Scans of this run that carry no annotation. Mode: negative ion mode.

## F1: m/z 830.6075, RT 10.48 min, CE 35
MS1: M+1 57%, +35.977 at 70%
112.985: 1.000, 120.965: 0.091, 180.789: 0.123, 180.972: 0.154, 220.248: 0.121, 275.075: 0.134, 283.788: 0.133, 448.668: 0.123, 638.546: 0.143

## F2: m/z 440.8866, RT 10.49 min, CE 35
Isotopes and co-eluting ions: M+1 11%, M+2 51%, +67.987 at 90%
98.881: 0.063, 105.926: 0.062, 146.960: 0.377, 174.955: 1.000, 185.931: 0.067, 304.912: 0.935, 372.900: 0.080

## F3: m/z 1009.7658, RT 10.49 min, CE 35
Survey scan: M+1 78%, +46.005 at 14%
99.977: 0.338, 108.945: 0.408, 126.947: 0.527, 148.948: 1.000, 160.894: 0.579, 174.038: 0.651, 242.286: 0.737, 456.860: 0.814, 525.948: 0.762, 805.559: 0.941

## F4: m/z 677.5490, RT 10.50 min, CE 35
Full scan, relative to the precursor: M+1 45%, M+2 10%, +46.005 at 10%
113.988: 0.018, 289.201: 0.018, 365.247: 0.033, 389.246: 0.036, 427.704: 0.019, 503.653: 0.023, 677.549: 1.000

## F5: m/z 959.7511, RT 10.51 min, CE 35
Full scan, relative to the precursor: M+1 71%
98.899: 0.271, 116.930: 0.271, 127.903: 0.305, 135.927: 0.356, 153.151: 0.332, 196.831: 0.443, 208.087: 0.424, 228.096: 0.416, 239.147: 0.430, 281.247: 1.000, 316.988: 0.472, 377.829: 0.546, 440.429: 0.411, 471.143: 0.394, 474.107: 0.531, 524.314: 0.520

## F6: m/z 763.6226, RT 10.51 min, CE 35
112.985: 0.041, 627.518: 1.000, 701.537: 0.081, 717.568: 0.500

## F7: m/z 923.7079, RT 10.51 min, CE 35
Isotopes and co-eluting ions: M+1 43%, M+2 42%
103.850: 0.302, 105.882: 0.436, 109.848: 0.350, 122.931: 0.347, 136.841: 0.398, 274.059: 0.503, 307.122: 0.482, 440.488: 0.539, 460.489: 0.551, 490.294: 0.615, 503.107: 0.567, 516.428: 0.578, 538.030: 0.612, 680.381: 0.606, 745.609: 1.000, 877.703: 0.992

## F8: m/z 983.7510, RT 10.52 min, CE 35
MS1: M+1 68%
103.898: 0.333, 128.151: 0.407, 185.776: 0.492, 256.712: 0.595, 316.122: 0.623, 509.140: 0.523, 705.349: 0.597, 811.026: 0.610, 868.534: 0.537, 875.390: 0.674, 937.677: 1.000

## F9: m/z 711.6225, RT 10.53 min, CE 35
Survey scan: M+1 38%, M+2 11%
111.015: 0.791, 113.879: 0.646, 329.402: 0.863, 433.470: 0.771, 487.815: 0.792, 570.528: 0.799, 598.389: 0.812, 633.784: 0.795, 635.204: 1.000

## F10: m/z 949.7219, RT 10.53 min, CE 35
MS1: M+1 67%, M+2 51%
98.946: 0.472, 102.093: 0.494, 103.130: 0.526, 116.013: 0.521, 116.851: 0.661, 226.288: 0.776, 265.298: 1.000, 387.151: 0.978, 396.183: 0.932, 455.761: 0.820

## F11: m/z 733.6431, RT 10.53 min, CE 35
84.945: 0.063, 117.012: 0.096, 126.049: 0.087, 231.098: 0.141, 285.238: 0.132, 287.843: 0.133, 473.225: 0.134, 627.517: 0.866, 639.102: 0.161, 669.567: 0.170, 687.432: 0.318, 687.574: 1.000

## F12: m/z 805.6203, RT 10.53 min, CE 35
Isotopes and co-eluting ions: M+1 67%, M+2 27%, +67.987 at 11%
100.933: 0.195, 115.920: 0.215, 123.995: 0.046, 139.059: 0.051, 150.924: 0.052, 158.974: 0.254, 174.951: 0.059, 340.991: 0.069, 372.972: 0.068, 569.892: 0.064, 628.521: 0.402, 629.518: 0.391, 630.521: 0.896, 761.623: 0.065, 762.618: 1.000

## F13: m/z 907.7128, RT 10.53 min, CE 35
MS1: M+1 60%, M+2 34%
127.967: 0.636, 140.936: 0.587, 163.071: 0.602, 197.901: 0.718, 312.290: 0.760, 313.858: 0.731, 422.089: 1.000, 514.477: 0.905, 515.918: 0.827

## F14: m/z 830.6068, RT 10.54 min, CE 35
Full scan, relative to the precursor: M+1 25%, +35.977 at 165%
89.099: 0.263, 100.949: 0.304, 103.116: 0.317, 103.971: 0.334, 112.985: 1.000, 114.054: 0.347, 115.927: 0.413, 131.832: 0.472, 256.143: 0.534, 276.301: 0.538, 337.872: 0.626, 569.642: 0.617, 723.199: 0.595

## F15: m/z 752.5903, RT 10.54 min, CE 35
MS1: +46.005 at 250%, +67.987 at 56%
102.956: 0.424, 111.940: 0.281, 113.056: 0.260, 114.966: 0.258, 226.844: 0.396, 234.915: 0.335, 251.872: 0.328, 409.974: 0.428, 453.059: 0.477, 535.332: 0.501, 626.865: 0.420, 657.377: 0.496, 706.498: 1.000

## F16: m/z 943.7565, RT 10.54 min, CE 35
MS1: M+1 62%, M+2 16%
109.137: 0.510, 124.901: 0.666, 155.137: 0.730, 198.216: 0.747, 229.754: 0.873, 275.928: 0.908, 297.923: 0.767, 299.335: 0.789, 345.128: 0.915, 511.826: 1.000, 687.170: 0.818, 901.243: 0.864, 920.259: 0.852, 932.619: 0.948

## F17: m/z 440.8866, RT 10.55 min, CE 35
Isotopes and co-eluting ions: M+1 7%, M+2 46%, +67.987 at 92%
82.974: 0.052, 100.979: 0.062, 105.937: 0.071, 145.181: 0.047, 146.960: 0.390, 174.955: 1.000, 185.875: 0.052, 276.917: 0.061, 280.181: 0.060, 304.912: 0.842, 318.111: 0.067

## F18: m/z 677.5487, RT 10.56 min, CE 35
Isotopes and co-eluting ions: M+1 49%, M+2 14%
95.014: 0.018, 153.826: 0.018, 365.245: 0.031, 387.925: 0.018, 389.246: 0.023, 413.254: 0.018, 621.990: 0.021, 677.548: 1.000

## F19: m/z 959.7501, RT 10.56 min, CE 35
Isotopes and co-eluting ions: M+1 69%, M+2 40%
103.024: 0.398, 116.866: 0.503, 120.022: 0.585, 127.021: 0.522, 137.936: 0.683, 142.862: 0.613, 147.874: 0.629, 151.980: 0.494, 162.029: 0.640, 185.961: 0.639, 274.053: 0.855, 307.775: 0.750, 334.783: 0.758, 355.265: 0.681, 386.227: 0.798, 952.223: 1.000

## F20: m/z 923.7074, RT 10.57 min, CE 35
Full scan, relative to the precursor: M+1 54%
99.922: 0.310, 206.873: 0.583, 324.069: 0.522, 338.205: 0.522, 743.606: 0.576, 744.610: 0.754, 745.610: 0.910, 842.112: 0.571, 877.705: 1.000, 921.445: 0.594

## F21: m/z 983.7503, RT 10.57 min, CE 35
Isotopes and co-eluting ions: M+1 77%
101.862: 0.410, 139.949: 0.577, 165.083: 0.655, 199.962: 0.750, 398.845: 1.000, 540.881: 0.898, 572.206: 0.812, 804.302: 0.900

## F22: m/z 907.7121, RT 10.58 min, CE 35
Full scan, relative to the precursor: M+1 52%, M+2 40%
94.985: 0.476, 95.032: 0.432, 100.992: 0.487, 102.039: 0.505, 104.069: 0.503, 115.996: 0.653, 121.993: 0.571, 132.006: 0.650, 150.906: 0.639, 360.923: 0.837, 368.416: 0.968, 392.262: 0.871, 424.854: 1.000, 868.394: 0.934

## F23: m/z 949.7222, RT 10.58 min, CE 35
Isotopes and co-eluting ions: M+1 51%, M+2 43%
100.933: 0.491, 115.941: 0.479, 141.837: 0.672, 337.668: 0.757, 339.106: 0.696, 450.729: 0.915, 850.483: 1.000

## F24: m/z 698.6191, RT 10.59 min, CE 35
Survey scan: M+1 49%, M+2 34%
160.122: 0.526, 389.145: 0.458, 427.710: 0.483, 459.404: 0.581, 460.551: 0.503, 698.623: 1.000

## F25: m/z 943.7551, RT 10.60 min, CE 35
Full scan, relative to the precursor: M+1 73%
168.963: 0.593, 185.868: 0.748, 195.892: 0.661, 234.786: 0.844, 355.432: 0.827, 599.775: 0.845, 821.669: 1.000, 919.930: 0.834, 930.936: 0.802

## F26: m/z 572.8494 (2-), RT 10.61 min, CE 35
138.271: 0.129, 147.293: 0.130, 147.302: 0.148, 147.311: 0.460, 147.321: 0.227, 164.926: 0.484, 173.407: 1.000, 174.955: 0.419, 198.765: 0.130, 232.913: 0.561, 242.942: 0.229, 264.694: 0.141, 274.952: 0.140, 300.901: 0.378, 368.887: 0.462, 470.310: 0.130, 526.336: 0.207, 951.915: 0.143

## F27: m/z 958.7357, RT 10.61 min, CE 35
107.136: 0.398, 136.965: 0.551, 143.911: 0.618, 145.011: 0.801, 152.201: 0.518, 240.910: 0.667, 302.021: 0.744, 333.657: 0.704, 394.175: 0.764, 612.474: 0.781, 619.840: 0.750, 878.024: 0.914, 937.459: 1.000

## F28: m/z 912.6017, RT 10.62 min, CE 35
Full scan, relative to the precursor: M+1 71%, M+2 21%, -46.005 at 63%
198.065: 0.053, 366.434: 0.056, 401.405: 0.055, 491.118: 0.051, 690.929: 0.050, 698.707: 0.050, 759.523: 0.100, 776.547: 0.238, 866.596: 1.000

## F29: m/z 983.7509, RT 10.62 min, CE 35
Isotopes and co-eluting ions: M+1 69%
100.881: 0.297, 127.881: 0.419, 266.847: 0.594, 281.247: 0.684, 315.961: 0.598, 362.988: 0.483, 801.524: 0.594, 824.422: 0.562, 937.669: 1.000

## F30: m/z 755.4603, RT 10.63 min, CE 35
99.028: 0.049, 206.095: 0.085, 237.940: 0.075, 465.889: 0.084, 577.357: 0.787, 591.257: 0.089, 619.404: 0.528, 709.454: 1.000

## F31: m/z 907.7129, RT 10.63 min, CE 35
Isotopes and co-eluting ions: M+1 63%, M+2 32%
139.879: 0.616, 149.972: 0.652, 216.934: 0.856, 313.103: 0.959, 344.239: 0.895, 389.793: 1.000, 766.113: 0.952

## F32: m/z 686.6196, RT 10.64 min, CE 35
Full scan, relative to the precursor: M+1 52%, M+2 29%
83.033: 0.868, 83.060: 0.867, 188.969: 0.886, 237.165: 0.836, 263.824: 0.850, 264.206: 0.842, 266.822: 0.886, 353.396: 0.983, 381.766: 1.000, 476.286: 0.947

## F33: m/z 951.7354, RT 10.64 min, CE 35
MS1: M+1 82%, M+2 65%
99.059: 0.532, 103.945: 0.624, 104.053: 0.695, 121.948: 0.570, 125.033: 0.595, 133.840: 0.659, 167.993: 0.711, 208.792: 0.817, 261.055: 0.910, 265.935: 0.892, 641.816: 0.912, 694.219: 1.000, 792.814: 0.906

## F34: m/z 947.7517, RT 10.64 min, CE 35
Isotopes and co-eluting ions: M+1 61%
115.939: 0.647, 137.836: 0.714, 160.011: 0.842, 199.764: 0.921, 216.867: 0.807, 356.863: 0.866, 501.747: 0.924, 520.089: 0.906, 562.369: 0.831, 899.294: 1.000

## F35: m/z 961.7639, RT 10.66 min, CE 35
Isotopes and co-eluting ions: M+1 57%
135.154: 0.601, 146.187: 0.647, 162.088: 0.755, 163.206: 0.647, 256.714: 0.789, 476.763: 0.946, 959.942: 1.000

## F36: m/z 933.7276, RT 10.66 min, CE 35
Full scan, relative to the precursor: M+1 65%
94.059: 0.387, 121.903: 0.649, 127.863: 0.650, 227.998: 0.835, 246.159: 0.964, 263.096: 0.723, 407.154: 0.887, 409.375: 0.836, 429.495: 0.807, 439.141: 0.882, 474.727: 0.777, 599.718: 0.900, 667.448: 0.799, 750.404: 0.949, 843.571: 1.000

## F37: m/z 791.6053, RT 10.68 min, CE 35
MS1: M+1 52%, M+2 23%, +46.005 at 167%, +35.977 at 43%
115.083: 0.063, 133.852: 0.079, 164.019: 0.089, 202.970: 0.083, 212.788: 0.094, 269.134: 0.094, 488.261: 0.101, 627.519: 0.454, 655.549: 1.000, 745.599: 0.862

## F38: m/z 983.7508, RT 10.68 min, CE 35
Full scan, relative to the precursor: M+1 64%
99.008: 0.306, 126.036: 0.442, 129.846: 0.407, 142.961: 0.417, 163.213: 0.543, 179.043: 0.480, 212.011: 0.517, 248.065: 0.586, 369.945: 0.558, 482.273: 0.654, 482.321: 0.604, 937.671: 1.000

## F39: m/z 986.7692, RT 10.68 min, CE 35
100.986: 0.481, 172.948: 0.673, 182.223: 0.829, 185.195: 0.716, 391.937: 0.967, 396.706: 0.868, 463.869: 0.891, 492.429: 0.838, 631.477: 1.000, 657.136: 0.890

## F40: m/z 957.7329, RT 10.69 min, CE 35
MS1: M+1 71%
123.071: 0.154, 152.042: 0.155, 158.872: 0.213, 159.049: 0.178, 174.022: 0.167, 213.021: 0.217, 226.206: 0.202, 250.841: 0.191, 299.199: 0.251, 389.256: 0.215, 402.882: 0.235, 649.108: 0.226, 779.544: 0.314, 821.580: 0.515, 867.593: 0.237, 911.646: 1.000

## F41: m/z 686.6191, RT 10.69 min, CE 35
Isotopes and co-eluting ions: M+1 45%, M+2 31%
104.884: 0.234, 109.081: 0.206, 165.909: 0.211, 203.164: 0.232, 278.912: 0.260, 286.688: 0.211, 339.916: 0.225, 508.323: 1.000, 568.145: 0.266, 584.929: 0.228, 613.827: 0.248, 640.421: 0.637

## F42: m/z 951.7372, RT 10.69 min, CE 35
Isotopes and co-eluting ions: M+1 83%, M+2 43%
95.117: 0.392, 152.130: 0.561, 177.922: 0.812, 180.903: 0.636, 224.036: 0.637, 322.006: 0.819, 673.353: 0.906, 761.467: 0.935, 772.004: 0.963, 775.631: 1.000, 900.645: 0.832

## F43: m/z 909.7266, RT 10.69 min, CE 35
147.950: 0.679, 156.015: 0.823, 173.856: 0.792, 173.965: 0.707, 185.891: 0.905, 186.106: 0.805, 275.883: 0.812, 290.880: 0.860, 337.418: 1.000

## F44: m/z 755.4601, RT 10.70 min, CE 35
110.885: 0.092, 128.881: 0.107, 135.130: 0.111, 141.914: 0.109, 147.828: 0.115, 192.139: 0.113, 198.925: 0.137, 201.026: 0.131, 273.986: 0.135, 542.905: 0.150, 563.047: 0.162, 577.357: 0.831, 619.403: 0.357, 709.454: 1.000

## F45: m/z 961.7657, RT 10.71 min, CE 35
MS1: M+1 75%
162.934: 0.662, 173.096: 0.706, 179.218: 0.838, 197.142: 0.866, 230.878: 0.900, 369.683: 0.930, 582.515: 1.000

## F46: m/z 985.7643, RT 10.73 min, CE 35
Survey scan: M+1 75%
108.149: 0.475, 116.948: 0.576, 158.864: 0.651, 213.031: 0.758, 467.837: 0.937, 634.229: 1.000, 730.897: 0.817, 736.848: 0.875, 792.170: 0.880, 825.939: 0.868, 880.089: 0.820, 895.513: 0.847, 915.439: 0.887

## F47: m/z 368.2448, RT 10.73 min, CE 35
86.971: 0.276, 93.939: 0.225, 131.141: 0.221, 152.921: 0.256, 199.044: 0.235, 220.238: 0.247, 221.987: 0.235, 224.076: 0.543, 296.096: 0.339, 324.092: 1.000

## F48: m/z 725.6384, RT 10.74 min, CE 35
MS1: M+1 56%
89.873: 1.000, 98.923: 0.708, 110.098: 0.670, 135.081: 0.736, 139.025: 0.661, 219.232: 0.668, 239.901: 0.650, 254.244: 0.761, 513.455: 0.795, 654.161: 0.802, 681.750: 0.906

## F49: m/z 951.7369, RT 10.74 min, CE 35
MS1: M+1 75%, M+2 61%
102.989: 0.428, 103.912: 0.438, 152.125: 0.760, 167.823: 0.702, 168.084: 0.713, 207.163: 0.716, 234.990: 0.699, 261.204: 0.772, 448.744: 0.825, 596.393: 0.854, 740.662: 1.000, 805.636: 0.854

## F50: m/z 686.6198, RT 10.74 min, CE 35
218.179: 0.315, 266.953: 0.308, 406.817: 0.275, 461.035: 0.281, 508.324: 0.760, 640.421: 1.000

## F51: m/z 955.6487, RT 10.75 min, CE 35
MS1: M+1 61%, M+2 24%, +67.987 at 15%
615.438: 0.050, 759.530: 0.059, 776.542: 0.081, 777.544: 0.342, 819.582: 0.176, 891.627: 0.073, 909.645: 1.000, 909.747: 0.052

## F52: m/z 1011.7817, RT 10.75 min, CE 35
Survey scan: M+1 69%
122.099: 0.546, 132.090: 0.662, 168.063: 0.736, 197.001: 0.932, 197.947: 0.836, 249.814: 0.792, 534.799: 0.844, 537.699: 0.951, 559.139: 0.895, 638.728: 0.850, 715.505: 0.893, 818.750: 0.919, 964.734: 1.000

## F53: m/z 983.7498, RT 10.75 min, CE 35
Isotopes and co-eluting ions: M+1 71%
115.843: 0.542, 136.176: 0.579, 139.905: 0.535, 152.810: 0.557, 171.221: 0.601, 240.115: 0.739, 413.891: 0.778, 454.498: 0.882, 664.479: 0.898, 937.672: 1.000, 945.009: 0.973

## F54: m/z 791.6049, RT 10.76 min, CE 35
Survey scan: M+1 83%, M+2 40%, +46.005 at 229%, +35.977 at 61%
104.914: 0.057, 115.899: 0.065, 189.082: 0.105, 263.923: 0.127, 529.277: 0.120, 627.519: 0.333, 655.549: 1.000, 745.600: 0.659, 775.843: 0.101

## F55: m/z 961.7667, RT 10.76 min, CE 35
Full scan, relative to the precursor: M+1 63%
96.914: 0.360, 105.017: 0.368, 105.083: 0.550, 121.836: 0.492, 175.193: 0.503, 204.943: 0.608, 267.213: 0.594, 598.369: 0.785, 695.471: 1.000

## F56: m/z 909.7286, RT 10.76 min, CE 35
98.851: 0.462, 114.911: 0.508, 120.100: 0.507, 152.175: 0.785, 157.131: 0.686, 201.221: 0.704, 387.804: 0.851, 397.849: 0.831, 764.068: 1.000

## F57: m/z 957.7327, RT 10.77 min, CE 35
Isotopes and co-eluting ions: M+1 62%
158.869: 0.161, 197.982: 0.169, 198.233: 0.181, 216.800: 0.196, 221.882: 0.181, 237.871: 0.189, 357.778: 0.216, 464.295: 0.200, 671.534: 0.209, 778.544: 0.286, 779.543: 0.290, 797.630: 0.187, 815.850: 0.211, 821.581: 0.365, 908.560: 0.265, 911.645: 1.000, 951.369: 0.204

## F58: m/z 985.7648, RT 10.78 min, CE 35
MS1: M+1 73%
106.965: 0.453, 145.870: 0.616, 309.357: 0.658, 370.317: 0.644, 568.656: 0.812, 577.536: 0.759, 785.297: 0.818, 939.634: 1.000

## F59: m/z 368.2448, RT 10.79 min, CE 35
63.937: 0.250, 63.957: 0.230, 199.044: 0.257, 224.076: 0.510, 296.096: 0.558, 307.237: 0.255, 324.091: 1.000

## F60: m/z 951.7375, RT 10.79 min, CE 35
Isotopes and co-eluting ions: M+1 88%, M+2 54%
102.838: 0.042, 106.465: 0.042, 121.251: 0.052, 122.449: 0.056, 123.375: 0.054, 124.267: 0.055, 150.581: 0.056, 173.399: 0.130, 173.408: 1.000, 688.579: 0.092, 712.450: 0.073, 738.234: 0.082

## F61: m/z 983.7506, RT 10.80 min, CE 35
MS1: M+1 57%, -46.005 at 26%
97.960: 0.470, 140.829: 0.645, 178.157: 0.797, 217.076: 0.762, 321.097: 0.836, 451.408: 0.983, 562.134: 0.815, 575.526: 0.798, 940.690: 1.000

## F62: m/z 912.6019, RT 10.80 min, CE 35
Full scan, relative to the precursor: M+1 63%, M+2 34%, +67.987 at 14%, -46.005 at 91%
161.076: 0.040, 246.892: 0.045, 267.127: 0.046, 473.529: 0.050, 745.504: 0.052, 759.529: 0.054, 776.548: 0.208, 866.596: 1.000, 900.764: 0.057

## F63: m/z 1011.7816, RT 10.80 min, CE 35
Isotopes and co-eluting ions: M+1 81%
190.880: 0.860, 274.027: 0.816, 333.393: 0.932, 372.125: 0.934, 576.848: 1.000, 727.786: 0.976

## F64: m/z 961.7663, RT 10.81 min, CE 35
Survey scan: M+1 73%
105.788: 0.051, 123.392: 0.053, 126.295: 0.041, 148.301: 0.051, 166.632: 0.048, 173.406: 1.000, 349.944: 0.062, 419.062: 0.057, 603.883: 0.069

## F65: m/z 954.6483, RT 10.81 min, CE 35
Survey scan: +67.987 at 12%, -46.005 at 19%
777.542: 0.284, 819.581: 0.226, 891.629: 0.042, 909.645: 1.000

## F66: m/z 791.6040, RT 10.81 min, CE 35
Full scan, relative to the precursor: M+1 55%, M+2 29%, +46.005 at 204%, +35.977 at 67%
90.019: 0.041, 113.143: 0.052, 128.909: 0.061, 131.096: 0.082, 159.171: 0.072, 165.806: 0.070, 264.323: 0.088, 346.766: 0.089, 352.181: 0.111, 476.297: 0.088, 627.519: 0.492, 645.392: 0.091, 655.549: 1.000, 699.560: 0.099, 745.599: 0.791

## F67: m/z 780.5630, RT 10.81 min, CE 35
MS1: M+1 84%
100.852: 0.286, 161.867: 0.446, 304.912: 1.000, 400.283: 0.615, 439.024: 0.503, 504.061: 0.565, 513.148: 0.526, 685.076: 0.536

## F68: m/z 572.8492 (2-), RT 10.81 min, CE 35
147.276: 0.150, 147.304: 0.263, 147.313: 0.496, 147.322: 0.286, 164.926: 0.542, 173.406: 1.000, 174.955: 0.633, 180.925: 0.156, 206.993: 0.137, 232.913: 0.558, 242.942: 0.266, 277.560: 0.137, 300.899: 0.507, 368.887: 0.329, 449.179: 0.161, 526.336: 0.282, 850.661: 0.171, 1096.319: 0.164

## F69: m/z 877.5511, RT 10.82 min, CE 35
609.506: 0.067, 627.517: 0.051, 699.557: 1.000, 741.604: 0.804, 831.653: 0.672

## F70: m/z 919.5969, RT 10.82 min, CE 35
741.604: 1.000, 873.700: 0.420

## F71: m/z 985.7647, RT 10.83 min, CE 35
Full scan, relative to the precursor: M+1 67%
135.129: 0.515, 259.076: 0.682, 271.725: 0.736, 299.232: 0.728, 304.119: 0.703, 503.517: 0.837, 544.466: 0.744, 864.956: 0.800, 939.638: 1.000

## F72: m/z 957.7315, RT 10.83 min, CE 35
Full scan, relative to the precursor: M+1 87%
97.014: 0.303, 107.036: 0.330, 111.841: 0.401, 118.157: 0.379, 138.045: 0.553, 144.127: 0.469, 175.864: 0.551, 178.858: 0.547, 323.179: 0.682, 360.922: 0.702, 763.532: 0.552, 822.583: 1.000

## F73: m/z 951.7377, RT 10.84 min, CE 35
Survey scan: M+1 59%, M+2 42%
115.148: 0.395, 119.937: 0.489, 162.093: 0.488, 162.203: 0.608, 279.064: 0.580, 318.215: 0.657, 565.334: 0.834, 667.122: 0.761, 695.832: 0.777, 819.581: 1.000

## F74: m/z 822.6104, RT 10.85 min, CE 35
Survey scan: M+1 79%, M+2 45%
176.097: 0.795, 232.964: 0.956, 272.126: 1.000, 385.177: 0.993

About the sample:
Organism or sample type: Homo sapiens
MS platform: Obitrap ID-X Tribrid
Decomposition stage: Fresh
Time: 2-10 days (fresh, pre-placement)
Material: tibial bone
Clinical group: deceased body donor
Method: HILIC, negative ESI, metabolomics
Study: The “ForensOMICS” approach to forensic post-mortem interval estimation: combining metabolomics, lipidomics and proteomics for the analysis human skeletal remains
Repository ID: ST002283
